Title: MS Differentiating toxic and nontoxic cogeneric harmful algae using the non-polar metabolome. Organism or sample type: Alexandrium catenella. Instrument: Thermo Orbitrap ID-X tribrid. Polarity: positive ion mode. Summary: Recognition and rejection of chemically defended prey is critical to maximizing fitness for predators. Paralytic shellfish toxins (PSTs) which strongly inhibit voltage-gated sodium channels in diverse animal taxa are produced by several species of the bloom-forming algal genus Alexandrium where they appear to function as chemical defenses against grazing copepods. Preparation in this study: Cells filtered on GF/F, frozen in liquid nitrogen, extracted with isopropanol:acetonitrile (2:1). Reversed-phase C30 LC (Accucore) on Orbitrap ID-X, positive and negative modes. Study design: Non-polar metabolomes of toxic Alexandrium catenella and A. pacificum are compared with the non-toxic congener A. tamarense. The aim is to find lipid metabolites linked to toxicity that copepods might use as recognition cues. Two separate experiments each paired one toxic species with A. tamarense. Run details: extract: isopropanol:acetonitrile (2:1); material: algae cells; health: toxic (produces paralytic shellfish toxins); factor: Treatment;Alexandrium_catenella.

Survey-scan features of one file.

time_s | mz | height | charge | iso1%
442 | 764.575 | 4.8e5 | - | -
442 | 478.389 | 3.9e6 | 1 | 39
442 | 843.648 | 1.2e6 | 1 | 70
442 | 1685.365 | 9.0e5 | 1 | 152
442 | 1690.322 | 7.5e5 | - | -
442 | 952.854 | 6.9e5 | - | -
442 | 1660.354 | 6.7e5 | - | -
442 | 934.807 | 6.5e5 | 1 | 56
442 | 936.823 | 6.0e5 | - | -
442 | 1575.143 | 4.9e5 | 1 | 130
442 | 1709.366 | 4.6e5 | - | -
442 | 361.222 | 4.6e5 | - | -
443 | 913.747 | 1.6e6 | - | -
443 | 978.870 | 8.3e5 | - | -
443 | 887.732 | 8.2e5 | - | -
443 | 458.420 | 7.4e5 | - | -
443 | 1543.112 | 5.8e5 | 1 | 88
443 | 987.666 | 4.8e5 | - | -
444 | 882.776 | 3.5e6 | 1 | 65
444 | 793.632 | 2.1e6 | 1 | 70
444 | 816.708 | 2.1e6 | 1 | 47
444 | 1136.864 | 9.2e5 | 1 | 105
444 | 845.662 | 8.3e5 | 1 | 68
444 | 1151.883 | 6.5e5 | - | -
444 | 1492.062 | 5.7e5 | - | -
444 | 898.785 | 5.5e5 | - | -
444 | 885.775 | 5.5e5 | - | -
444 | 1071.741 | 5.3e5 | - | -
444 | 1428.984 | 4.8e5 | 1 | 135
444 | 1431.049 | 4.7e5 | - | -
444 | 978.755 | 3.1e6 | 1 | 81
444 | 924.802 | 2.7e6 | 1 | 57
444 | 1644.124 | 7.8e5 | - | -
444 | 1186.901 | 5.4e5 | 1 | 92
444 | 1661.364 | 5.2e5 | 1 | 110
444 | 1160.885 | 4.6e5 | 1 | 78
444 | 972.713 | 4.2e5 | - | -
445 | 910.786 | 4.0e6 | 1 | 59
445 | 1645.127 | 1.4e6 | 1 | 50
445 | 868.740 | 9.1e5 | 1 | 76
445 | 1051.852 | 6.4e5 | - | -
445 | 911.653 | 4.6e5 | - | -
445 | 919.758 | 3.5e6 | - | -
445 | 1505.015 | 3.1e6 | 1 | 113
445 | 956.791 | 9.4e5 | 1 | 82
446 | 1763.411 | 3.4e6 | 1 | 126
446 | 946.786 | 2.5e6 | 1 | 51
446 | 862.750 | 1.6e6 | - | -
446 | 1819.385 | 1.0e6 | 1 | 70
446 | 1714.399 | 9.3e5 | - | -
446 | 1001.781 | 4.4e5 | - | -
446 | 932.753 | 4.0e5 | - | -
446 | 1308.019 | 1.5e6 | - | -
446 | 982.786 | 1.0e6 | - | -
446 | 1307.016 | 9.5e5 | - | -
446 | 932.589 | 4.8e5 | - | -
446 | 982.807 | 4.5e5 | 1 | 96
447 | 1787.411 | 4.6e6 | 1 | 122
447 | 996.802 | 4.4e6 | 1 | 68
447 | 1761.397 | 1.6e6 | 1 | 117
447 | 983.789 | 1.2e6 | - | -
447 | 961.668 | 8.3e5 | - | -
447 | 902.723 | 3.7e6 | 1 | 74
447 | 826.692 | 3.0e6 | 1 | 55
447 | 1785.397 | 1.6e6 | 1 | 99
447 | 945.773 | 1.4e6 | - | -
447 | 1050.848 | 1.0e6 | - | -
447 | 982.769 | 1.0e6 | - | -
447 | 981.766 | 9.8e5 | - | -
447 | 1842.384 | 8.7e5 | 1 | 83
447 | 1393.121 | 8.5e5 | 1 | 80
447 | 1405.111 | 7.1e5 | 1 | 95
448 | 928.739 | 4.4e6 | 1 | 54
448 | 892.796 | 3.2e6 | 1 | 54
448 | 866.781 | 1.4e6 | 1 | 85
448 | 1868.399 | 1.3e6 | 1 | 56
448 | 595.472 | 1.0e6 | - | -
448 | 1571.051 | 6.7e5 | - | -
448 | 1217.387 | 6.3e5 | - | -
448 | 597.488 | 5.1e5 | - | -
449 | 1544.093 | 2.5e6 | 1 | 137
449 | 852.708 | 2.3e6 | 1 | 66
449 | 173.449 | 2.0e6 | - | -
449 | 893.663 | 1.9e6 | - | -
449 | 1036.833 | 1.8e6 | 1 | 78
449 | 1737.396 | 1.5e6 | 1 | 130
449 | 1002.839 | 1.3e6 | - | -
449 | 1711.380 | 6.8e5 | 1 | 167
449 | 962.671 | 6.2e5 | - | -
449 | 1551.013 | 6.2e5 | - | -
449 | 699.596 | 5.2e5 | - | -
449 | 815.547 | 3.2e6 | 1 | 43
449 | 1430.046 | 1.6e6 | 1 | 74
449 | 870.755 | 1.2e6 | - | -
449 | 1890.463 | 8.3e5 | - | -
449 | 1571.994 | 7.4e5 | 1 | 90
449 | 1688.381 | 6.7e5 | - | -
449 | 1106.838 | 6.6e5 | - | -
449 | 338.342 | 4.1e5 | - | -
450 | 738.661 | 4.1e6 | 1 | 50
450 | 1068.801 | 3.7e6 | 1 | 76
450 | 842.724 | 3.1e6 | 1 | 43
450 | 1062.848 | 2.5e6 | 1 | 76
450 | 1018.786 | 2.1e6 | 1 | 102
450 | 776.677 | 2.0e6 | 1 | 46
450 | 1076.864 | 1.8e6 | 1 | 62
450 | 1430.999 | 9.3e5 | 1 | 86
450 | 819.648 | 2.9e6 | 1 | 51
450 | 997.726 | 1.1e6 | 1 | 71
450 | 808.739 | 1.0e6 | 1 | 71
450 | 1051.852 | 9.7e5 | - | -
450 | 846.755 | 7.8e5 | - | -
450 | 822.755 | 7.2e5 | 1 | 57
450 | 1021.805 | 6.7e5 | - | -
450 | 1409.939 | 5.2e5 | 1 | 112
450 | 1436.100 | 5.1e5 | - | -
450 | 750.661 | 5.0e5 | - | -
450 | 1456.061 | 4.3e5 | - | -
450 | 1035.842 | 3.9e5 | - | -
451 | 1407.138 | 7.6e5 | 1 | 69
451 | 971.710 | 6.1e5 | 1 | 95
451 | 764.677 | 2.3e6 | 1 | 61
451 | 492.405 | 1.6e6 | 1 | 33
451 | 734.588 | 1.1e6 | 1 | 43
451 | 937.870 | 1.1e6 | 1 | 77
451 | 884.735 | 8.0e5 | 1 | 71
451 | 372.319 | 4.1e5 | - | -
452 | 478.389 | 3.8e6 | - | -
452 | 897.694 | 3.4e6 | 1 | 59
452 | 871.679 | 2.4e6 | 1 | 64
452 | 920.771 | 2.2e6 | 1 | 65
452 | 836.750 | 2.1e6 | 1 | 66
452 | 923.854 | 1.1e6 | - | -
452 | 924.858 | 1.1e6 | 1 | 36
452 | 937.805 | 4.6e6 | - | -
452 | 950.817 | 4.1e6 | 1 | 62
452 | 960.859 | 3.3e6 | 1 | 50
452 | 936.766 | 2.6e6 | 1 | 46
452 | 1444.062 | 2.4e6 | 1 | 73
452 | 1792.448 | 1.3e6 | 1 | 67
452 | 969.765 | 1.3e6 | - | -
452 | 1817.456 | 9.7e5 | - | -
452 | 905.743 | 8.5e5 | - | -
452 | 949.805 | 7.2e5 | - | -
452 | 918.812 | 6.8e5 | 1 | 85
452 | 895.736 | 6.8e5 | 1 | 84
452 | 910.750 | 6.5e5 | 1 | 62
452 | 1591.174 | 6.4e5 | 1 | 96
452 | 930.755 | 5.6e5 | - | -
452 | 948.859 | 5.3e5 | - | -
452 | 1006.843 | 4.4e5 | - | -
453 | 947.710 | 4.7e6 | 1 | 67
453 | 878.724 | 4.1e6 | 1 | 59
453 | 921.694 | 3.9e6 | 1 | 64
453 | 970.786 | 2.8e6 | - | -
453 | 988.824 | 2.7e6 | - | -
453 | 974.875 | 1.8e6 | 1 | 76
453 | 934.844 | 1.3e6 | 1 | 77
453 | 1841.459 | 1.1e6 | 1 | 129
453 | 955.758 | 1.1e6 | - | -
453 | 1868.479 | 9.3e5 | 1 | 75
453 | 1451.403 | 8.7e5 | 1 | 113
453 | 1045.805 | 7.1e5 | - | -
453 | 949.862 | 5.2e5 | - | -
453 | 1291.406 | 5.0e5 | 1 | 128
453 | 963.684 | 4.9e5 | - | -
453 | 1471.080 | 4.7e5 | - | -
453 | 795.648 | 3.5e6 | 1 | 56
453 | 980.770 | 2.9e6 | 1 | 51
454 | 818.724 | 3.5e6 | 1 | 48
454 | 1713.397 | 1.3e6 | 1 | 96
454 | 1770.384 | 8.9e5 | - | -
454 | 1744.368 | 7.7e5 | 1 | 59
454 | 927.765 | 5.3e5 | - | -
454 | 1538.184 | 4.8e5 | - | -
455 | 1739.412 | 2.2e6 | 1 | 138
455 | 1563.350 | 1.6e6 | 1 | 45
455 | 1587.351 | 1.5e6 | 1 | 128
455 | 954.755 | 1.4e6 | - | -
455 | 896.792 | 1.2e6 | 1 | 64
455 | 831.719 | 8.1e5 | - | -
455 | 847.758 | 6.3e5 | - | -
455 | 1470.078 | 5.9e5 | - | -
455 | 545.457 | 4.6e5 | - | -
455 | 896.770 | 3.2e6 | 1 | 59
455 | 495.441 | 1.7e6 | 1 | 27
455 | 1642.321 | 1.2e6 | 1 | 110
455 | 1020.823 | 1.1e6 | 1 | 62
455 | 1046.838 | 1.0e6 | 1 | 92
455 | 938.781 | 9.6e5 | 1 | 69
455 | 1026.813 | 5.8e5 | 1 | 92
455 | 523.472 | 5.1e5 | - | -
456 | 1689.397 | 2.9e6 | 1 | 128
456 | 819.648 | 2.5e6 | - | -
456 | 802.692 | 1.5e6 | 1 | 51
456 | 1618.321 | 1.4e6 | 1 | 106
456 | 881.734 | 1.3e6 | - | -
456 | 861.637 | 9.3e5 | - | -
456 | 1612.355 | 8.1e5 | - | -
456 | 595.472 | 7.3e5 | - | -
